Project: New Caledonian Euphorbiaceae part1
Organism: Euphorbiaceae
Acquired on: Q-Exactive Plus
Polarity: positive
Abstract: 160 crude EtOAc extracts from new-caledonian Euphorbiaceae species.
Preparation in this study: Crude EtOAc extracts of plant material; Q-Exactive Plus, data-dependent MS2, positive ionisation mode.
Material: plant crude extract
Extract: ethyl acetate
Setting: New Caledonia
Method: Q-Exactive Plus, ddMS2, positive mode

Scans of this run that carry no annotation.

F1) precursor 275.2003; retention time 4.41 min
strong (>30%): 91.0545 93.0701 105.0700 107.0493 107.0857 119.0855 133.1011 147.1166 149.0959 275.2001

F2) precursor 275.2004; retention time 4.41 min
strong (>30%): 79.0546 91.0546 93.0702 105.0701 107.0493 107.0857 119.0856 133.1011 147.1167 275.2001

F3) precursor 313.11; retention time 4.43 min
strong (>30%): 242.0933 270.0882 285.1116 313.1067
medium (5-30%): 267.1012 271.0927 286.1149 298.0835 299.0891
weak (<5%): 257.1165

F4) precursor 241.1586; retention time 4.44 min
strong (>30%): 241.1584
medium (5-30%): 95.0859 121.0648 147.0803 159.0804 171.0802 185.0959 199.1115 213.1273
weak (<5%): 226.1349

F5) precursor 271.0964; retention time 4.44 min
strong (>30%): 243.1013 271.0961
medium (5-30%): 147.0799 173.0959 185.0959 212.0831 215.1065 227.1062 228.0773 244.1053

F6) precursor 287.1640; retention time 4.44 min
strong (>30%): 81.0703 95.0858 107.0857 171.0801 185.0959 187.1114 199.1114 241.1583
medium (5-30%): 147.0802 147.1167

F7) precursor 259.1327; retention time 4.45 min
strong (>30%): 171.0801 213.1270 241.1218
medium (5-30%): 159.0802 173.0958 199.0751 201.0906 214.1305 217.0855 259.1324

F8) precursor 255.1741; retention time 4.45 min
strong (>30%): 147.0802 161.0958 171.0801 185.0958 199.1114 213.1269 255.1738
medium (5-30%): 95.0858 121.0648 173.0959

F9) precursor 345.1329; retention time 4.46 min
strong (>30%): 243.0649 257.1169 258.0888
medium (5-30%): 229.1221 244.0686 258.1196 259.0927 285.1118
weak (<5%): 243.0999 286.1156

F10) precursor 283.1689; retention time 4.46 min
strong (>30%): 161.0960 171.0802 185.0958 199.1115 225.1270 241.1218 265.1584 283.1689
medium (5-30%): 95.0858 255.1741

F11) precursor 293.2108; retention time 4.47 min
strong (>30%): 67.0548 95.0495 95.0859 107.0859 137.0961 151.1117 293.2109
medium (5-30%): 71.0861 109.1014 149.0960

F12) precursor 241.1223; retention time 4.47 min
strong (>30%): 171.0803 213.1272
medium (5-30%): 172.0865 185.0960 198.1039 199.0754 199.1109 214.1307 223.1117 241.1219

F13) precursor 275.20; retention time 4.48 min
strong (>30%): 91.0545 95.0858 105.0701 119.0855 121.0648 123.0804 124.0837 133.1011 147.1166 275.2001

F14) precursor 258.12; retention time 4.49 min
strong (>30%): 213.1270 241.1218
medium (5-30%): 159.0802 171.0801 173.0958 199.0751 199.1113 201.0907 203.0699 217.0854

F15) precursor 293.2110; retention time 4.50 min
strong (>30%): 67.0548 69.0704 71.0861 81.0703 93.0702 95.0495 95.0859 107.0494 151.1116 163.1116

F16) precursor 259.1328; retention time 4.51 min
strong (>30%): 171.0801 213.1271 241.1219
medium (5-30%): 173.0959 199.0751 201.0912 203.0698 214.1305 217.0856 259.1326

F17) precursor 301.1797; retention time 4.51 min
strong (>30%): 55.0549 83.0860 111.0442 121.0649 145.1009 161.0959 173.0959 185.0958 191.1064 301.1795

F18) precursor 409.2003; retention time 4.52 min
strong (>30%): 253.1219 254.1252 337.1768 409.1983
medium (5-30%): 138.0549 225.1270 238.0977 338.1801
weak (<5%): 226.1308 235.1118

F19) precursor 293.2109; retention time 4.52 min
strong (>30%): 71.0861 95.0494 151.1116 177.1272
medium (5-30%): 67.0548 93.0702 95.0859 99.0806 107.0493 163.1116

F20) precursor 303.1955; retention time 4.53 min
strong (>30%): 83.0859 95.0858 119.0856 147.1166 157.1009 173.1323 257.1898 261.1483 285.1844 303.1944

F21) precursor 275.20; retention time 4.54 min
strong (>30%): 81.0703 91.0545 95.0858 105.0700 119.0855 133.1010 145.1010 147.1166 159.1167 275.2001

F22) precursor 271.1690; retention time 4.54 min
strong (>30%): 271.1687
medium (5-30%): 83.0495 97.0650 145.1009 159.0802 169.1009 211.1475 213.1272
weak (<5%): 183.1165 185.0958

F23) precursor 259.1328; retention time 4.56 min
strong (>30%): 171.0803 213.1272 241.1220
medium (5-30%): 159.1166 173.0961 174.0994 199.0752 214.1307 217.0867 259.1325

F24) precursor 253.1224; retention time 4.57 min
strong (>30%): 238.0986 253.1221
medium (5-30%): 207.1167 211.1114 220.0880 225.1272 235.1116 239.1021
weak (<5%): 210.1037 236.1151

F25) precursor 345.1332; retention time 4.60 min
strong (>30%): 239.1063 267.1011
medium (5-30%): 211.1115 215.1062 229.1221 240.1100 257.1167 285.1116 299.1274
weak (<5%): 268.1055

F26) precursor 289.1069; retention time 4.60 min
strong (>30%): 219.1013 271.0961
medium (5-30%): 88.0760 106.0864 204.0774 215.1064 218.0935 243.1013 256.0721 272.0992

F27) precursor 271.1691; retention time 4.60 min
strong (>30%): 271.1690
medium (5-30%): 97.0651 145.1011 159.0803 169.1011 211.1119 211.1480 213.1274 215.1061 256.0727

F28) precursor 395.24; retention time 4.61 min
strong (>30%): 98.0967 311.1170
medium (5-30%): 182.1537 195.0988 312.1204 335.2174 395.2393
weak (<5%): 57.0704 81.0703 99.1000

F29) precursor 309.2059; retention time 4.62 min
strong (>30%): 113.0599
medium (5-30%): 57.0341 67.0548 81.0703 85.0652 93.0702 95.0494 107.0858 109.0650 135.0803

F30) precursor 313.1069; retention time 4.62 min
strong (>30%): 215.0701 225.0908 239.1061 253.1222 267.1013 270.0881 271.0956 285.1121
medium (5-30%): 253.0859 269.1175

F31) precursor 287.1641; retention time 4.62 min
strong (>30%): 121.0649 173.0959 185.0959 187.1116 227.1427 287.1643
medium (5-30%): 55.0549 101.0599 171.0802 199.1114

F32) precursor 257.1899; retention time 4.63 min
strong (>30%): 161.0959 173.0960 187.1115
medium (5-30%): 69.0704 121.0649 147.0803 159.0803 175.1116 201.1272 257.1898

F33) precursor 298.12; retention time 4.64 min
strong (>30%): 267.1013 284.1035
medium (5-30%): 238.0984 239.1061 254.0934 255.1008 268.1088 283.0960 298.1194
weak (<5%): 256.1055

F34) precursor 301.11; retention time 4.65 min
strong (>30%): 255.1014 268.1047 269.1097
medium (5-30%): 227.1065 240.1097 267.1014 273.1119 285.1070 286.0829 301.1063

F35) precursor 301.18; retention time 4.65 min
strong (>30%): 255.1012 268.1046 269.1086 273.1118 285.1071
medium (5-30%): 227.1066 240.1099 270.1143 286.0827 286.1104

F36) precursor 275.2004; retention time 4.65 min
strong (>30%): 81.0704 91.0547 93.0703 95.0859 105.0702 119.0858 133.1013 145.1013 147.1169 275.2006

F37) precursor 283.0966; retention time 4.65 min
strong (>30%): 227.1067 240.0781 255.1015
medium (5-30%): 209.0961 212.0832 237.0908 241.0843 268.0729 269.0806 283.0963

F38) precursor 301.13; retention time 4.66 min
strong (>30%): 268.1047 269.1096 285.1071
medium (5-30%): 185.0960 240.1097 255.1014 267.1010 273.1117 286.0828 286.1106

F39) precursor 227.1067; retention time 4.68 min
strong (>30%): 185.0960 227.1065
medium (5-30%): 186.0994 199.1115
weak (<5%): 209.0963

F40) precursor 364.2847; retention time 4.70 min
strong (>30%): 147.1167 173.1323 191.1430
medium (5-30%): 81.0704 105.0701 109.1014 131.0855 175.1482 219.1376 255.2113

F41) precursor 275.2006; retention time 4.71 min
strong (>30%): 81.0704 91.0546 93.0702 105.0701 119.0857 133.1011 147.1167 275.2003
medium (5-30%): 95.0859 107.0857

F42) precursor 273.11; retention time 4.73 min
strong (>30%): 255.1013 273.1118
medium (5-30%): 227.1064 229.1219 256.1046
weak (<5%): 145.1010 255.2094

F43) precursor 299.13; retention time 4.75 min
strong (>30%): 255.1008 267.1012 268.1074 284.1034
medium (5-30%): 239.1063 256.1055 283.0960 299.1260
weak (<5%): 241.0855 285.1074

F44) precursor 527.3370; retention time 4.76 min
strong (>30%): 107.0858 119.0858 121.1013 133.1012 145.1011 149.0960 159.1169 173.1324 185.1323 215.1430

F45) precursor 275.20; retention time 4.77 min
strong (>30%): 81.0704 91.0546 93.0703 95.0859 105.0702 107.0858 119.0857 133.1012 147.1167 275.2005

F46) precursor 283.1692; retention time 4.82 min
strong (>30%): 283.1692
medium (5-30%): 107.0858 133.1012 145.1012 187.1116 199.1117 223.1481 227.1066 241.1585 265.1586

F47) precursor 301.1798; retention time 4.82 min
strong (>30%): 283.1690
medium (5-30%): 133.1012 159.0803 213.0908 218.0936 229.1223 231.1377 241.1219 284.1724 301.1795

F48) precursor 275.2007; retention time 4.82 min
strong (>30%): 81.0704 91.0546 105.0701 119.0857 133.1012 147.1168 275.2004
medium (5-30%): 93.0703 107.0858 131.0855

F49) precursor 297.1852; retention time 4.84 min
strong (>30%): 67.0549 71.0861 81.0704 95.0859 159.0804 185.0960 199.1116 211.1116 279.1741 297.1848

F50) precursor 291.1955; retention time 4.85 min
strong (>30%): 57.0706 85.0652
medium (5-30%): 63.9588 67.0549 81.0704 95.0495 109.1014 137.0961 163.1116 207.1379

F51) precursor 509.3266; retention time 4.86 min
strong (>30%): 107.0858 119.0857 121.1013 133.1013 135.0803 145.1011 149.0961 159.1168 161.0958 309.2207

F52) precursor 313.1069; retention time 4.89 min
strong (>30%): 215.0701 225.0907 239.1062 267.1013 271.0960
medium (5-30%): 69.0340 224.0829 252.0779 253.0855 269.1168

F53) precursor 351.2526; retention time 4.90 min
strong (>30%): 81.0703 93.0702 107.0857 119.0856 121.1012 133.1011 135.1168 147.1167 161.1324 259.2055

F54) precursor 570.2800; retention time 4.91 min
strong (>30%): 401.1568 402.1594
medium (5-30%): 107.0858 205.0471 243.1004 289.1046 383.1461 384.1472 403.1660
weak (<5%): 298.1177

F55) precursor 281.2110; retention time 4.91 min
strong (>30%): 67.0548 71.0861 81.0703 93.0703 95.0858 99.0807 109.1013 137.0960 151.1116 263.2003

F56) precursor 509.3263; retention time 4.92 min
strong (>30%): 119.0855 121.1012 133.1012 135.0805 137.0961 143.0853 149.0958 159.1166 161.0959 173.1323

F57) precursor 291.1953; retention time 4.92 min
strong (>30%): 57.0706 71.0861 85.0652 99.0808
medium (5-30%): 95.0495 95.0859 107.0858 151.1116 193.1222 245.1897

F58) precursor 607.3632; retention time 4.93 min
strong (>30%): 185.0960 227.1065
medium (5-30%): 115.0755 173.0961 177.0909 199.1116 227.1413 241.1584 247.1688 269.1533

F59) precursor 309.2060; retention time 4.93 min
strong (>30%): 71.0861 95.0858 99.0807 151.1115 179.1064 193.1223
medium (5-30%): 93.0701 95.0495 107.0858 123.0805

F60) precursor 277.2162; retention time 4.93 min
strong (>30%): 67.0548 79.0547 81.0703 93.0702 95.0859 107.0858 121.1013 135.1168 149.1324 277.2164

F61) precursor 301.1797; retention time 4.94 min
strong (>30%): 81.0703 109.1013 121.0649 171.0802 173.0960 185.0959 227.1069 227.1426 283.1689 301.1789

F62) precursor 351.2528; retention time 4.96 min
strong (>30%): 81.0703 93.0702 107.0857 119.0856 121.1011 133.1010 135.1166 147.1166 161.1322 259.2054

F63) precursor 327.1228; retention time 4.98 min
strong (>30%): 299.1275 327.1223
medium (5-30%): 255.1012 269.0807 284.1041 297.0755 300.1306 312.0987
weak (<5%): 95.0858 285.1075

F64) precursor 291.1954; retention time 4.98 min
strong (>30%): 57.0705 71.0860 79.0546 81.0703 85.0652 99.0807 119.0855 135.0802 147.0801 161.0957

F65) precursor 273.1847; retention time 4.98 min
strong (>30%): 147.0802 161.0959 185.0958 187.1115
medium (5-30%): 83.0860 173.0959 175.1115 189.1271 199.1114 255.1739

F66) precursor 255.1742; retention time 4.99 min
strong (>30%): 147.0802 161.0959 171.0802 185.0959 199.1115 213.1271 255.1740
medium (5-30%): 95.0858 109.1013 173.0959

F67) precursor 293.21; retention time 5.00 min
strong (>30%): 67.0548 81.0703 93.0703 95.0495 95.0859 119.0858 137.0961 151.1116 155.1065 293.2108

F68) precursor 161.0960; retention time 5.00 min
strong (>30%): 161.0959
medium (5-30%): 105.0701 133.1011 146.0724
weak (<5%): 78.9310 91.0545 119.0855 119.9571 121.0646 133.0650

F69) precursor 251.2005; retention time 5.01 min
strong (>30%): 67.0548 81.0703 95.0859 109.1014 121.1013
medium (5-30%): 79.0547 93.0702 107.0857 123.1169 135.1167

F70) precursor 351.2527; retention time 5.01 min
strong (>30%): 81.0704 93.0703 95.0860 107.0859 119.0857 133.1013 135.1167 147.1167 161.1325 259.2054

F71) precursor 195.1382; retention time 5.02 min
strong (>30%): 67.0549 79.0548 81.0340 81.0704 93.0703 95.0859 135.1169
medium (5-30%): 107.0858 133.1013 195.1379

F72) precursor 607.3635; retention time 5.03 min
strong (>30%): 185.0961 227.1067
medium (5-30%): 115.0755 171.0804 173.0961 177.0908 199.1116 227.1414 241.1586 269.1531

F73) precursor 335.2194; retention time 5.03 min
strong (>30%): 335.2195
weak (<5%): 109.1012 133.1012 195.0998 200.9013 256.0840 270.7866 294.2423 299.1994 314.7127

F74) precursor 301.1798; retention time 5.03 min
strong (>30%): 115.0755 185.0959 227.1069 227.1425
medium (5-30%): 55.0549 121.0649 171.0803 173.0960 187.1116 269.1535

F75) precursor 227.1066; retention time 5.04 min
strong (>30%): 185.0960 227.1066
medium (5-30%): 186.0994 199.1117
weak (<5%): 209.0962

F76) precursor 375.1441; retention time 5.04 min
strong (>30%): 243.1378 255.1013 269.1170 271.1326 287.0912 287.1274 315.1225
medium (5-30%): 202.0987 229.0859 253.1222

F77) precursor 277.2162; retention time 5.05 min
strong (>30%): 67.0548 79.0547 81.0703 93.0702 95.0858 107.0858 121.1012 135.1167 137.0596 277.2160

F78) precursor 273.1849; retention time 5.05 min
strong (>30%): 147.0803 161.0959 185.0959 187.1115
medium (5-30%): 83.0859 173.0961 175.1115 199.1115 255.1737 273.1861

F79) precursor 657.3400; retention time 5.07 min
strong (>30%): 339.1564 357.1669 657.3377
medium (5-30%): 269.1150 313.1402 397.1987
weak (<5%): 251.1034 340.1597 341.1353 358.1701

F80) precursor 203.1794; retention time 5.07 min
strong (>30%): 81.0703 95.0859 105.0701 107.0858 109.1014 119.0857 121.1013 133.1011 147.1167 203.1793

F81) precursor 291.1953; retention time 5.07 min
strong (>30%): 71.0862 79.0547 81.0704 93.0702 95.0860 99.0807 107.0494 107.0856 119.0858 291.1949

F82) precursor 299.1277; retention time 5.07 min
strong (>30%): 253.1222 268.1090 281.1169 284.1039 299.1274
medium (5-30%): 239.1064 255.1010 267.1012 270.1203 285.1077

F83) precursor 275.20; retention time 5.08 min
strong (>30%): 81.0703 91.0546 95.0857 105.0701 119.0856 133.1010 145.1009 147.1166 275.2003
medium (5-30%): 159.1169

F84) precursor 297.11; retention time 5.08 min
strong (>30%): 254.0934 269.1169
medium (5-30%): 255.1007 270.1202 283.0963 297.1118
weak (<5%): 223.1116

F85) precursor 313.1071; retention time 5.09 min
strong (>30%): 285.1118
medium (5-30%): 257.1167 270.0883 286.1153 313.1066
weak (<5%): 81.0703 133.1009 229.1220 242.0939 271.0928

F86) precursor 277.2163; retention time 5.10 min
strong (>30%): 67.0548 69.0704 79.0547 81.0704 93.0702 95.0859 107.0858 121.1013 135.1168 277.2162

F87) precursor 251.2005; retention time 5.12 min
strong (>30%): 67.0548 81.0703 95.0858 121.1013 135.1168
medium (5-30%): 79.0547 93.0702 107.0857 109.1013 123.1169

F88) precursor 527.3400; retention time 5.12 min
strong (>30%): 107.0858 119.0856 121.1014 133.1011 145.1009 149.0960 159.1167 161.0961 453.2069 481.2011

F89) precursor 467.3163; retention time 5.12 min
strong (>30%): 95.0859 107.0858 119.0856 121.1013 135.0804 149.0960 189.1273 215.1430 337.2518
medium (5-30%): 133.1012

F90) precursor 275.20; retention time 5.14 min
strong (>30%): 81.0703 93.0702 105.0701 107.0857 119.0856 131.0855 133.1011 145.1012 147.1167 275.2003

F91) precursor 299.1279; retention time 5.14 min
strong (>30%): 253.1219 268.1089 281.1170 284.1037 299.1272
medium (5-30%): 60.0450 239.1063 255.1012 267.1012 270.1199

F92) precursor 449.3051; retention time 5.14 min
strong (>30%): 95.0859 107.0859 109.1013 119.0857 121.1012 133.1012 135.0804 137.0959 149.0961 183.1166

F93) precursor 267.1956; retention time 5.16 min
strong (>30%): 71.0861 99.0808
medium (5-30%): 67.0547 81.0703 83.0859 95.0859 107.0493 133.1013 149.0958 151.1116

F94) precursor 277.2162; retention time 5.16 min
strong (>30%): 67.0548 79.0547 81.0703 93.0702 95.0858 107.0857 121.1012 135.1167 149.1323
medium (5-30%): 277.2157

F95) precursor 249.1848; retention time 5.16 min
strong (>30%): 71.0861 99.0807
medium (5-30%): 81.0703 93.0701 95.0858 133.1012 149.0959 151.1115 167.1067 249.1845

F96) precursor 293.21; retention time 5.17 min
strong (>30%): 293.2108
medium (5-30%): 67.0547 81.0703 93.0702 95.0495 95.0859 107.0857 151.1116 163.1115 275.2003

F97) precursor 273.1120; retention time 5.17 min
strong (>30%): 229.1220 255.1012 273.1117
medium (5-30%): 198.1036 203.1066 214.0984 227.1064 229.0882 230.1253 256.1044

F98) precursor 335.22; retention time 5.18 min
strong (>30%): 81.0703 335.2192
medium (5-30%): 55.0548 67.0547 83.0857 93.0702 95.0860 109.1011 119.0853 145.1019

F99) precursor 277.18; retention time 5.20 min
strong (>30%): 93.0702 137.0596
medium (5-30%): 67.0548 79.0547 81.0703 95.0858 107.0857 111.0443 121.1012 135.1167

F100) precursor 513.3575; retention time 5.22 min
strong (>30%): 107.0858 109.1014 119.0856 133.1010 135.1168 145.1010 159.1169 161.1324 201.1636 513.3571
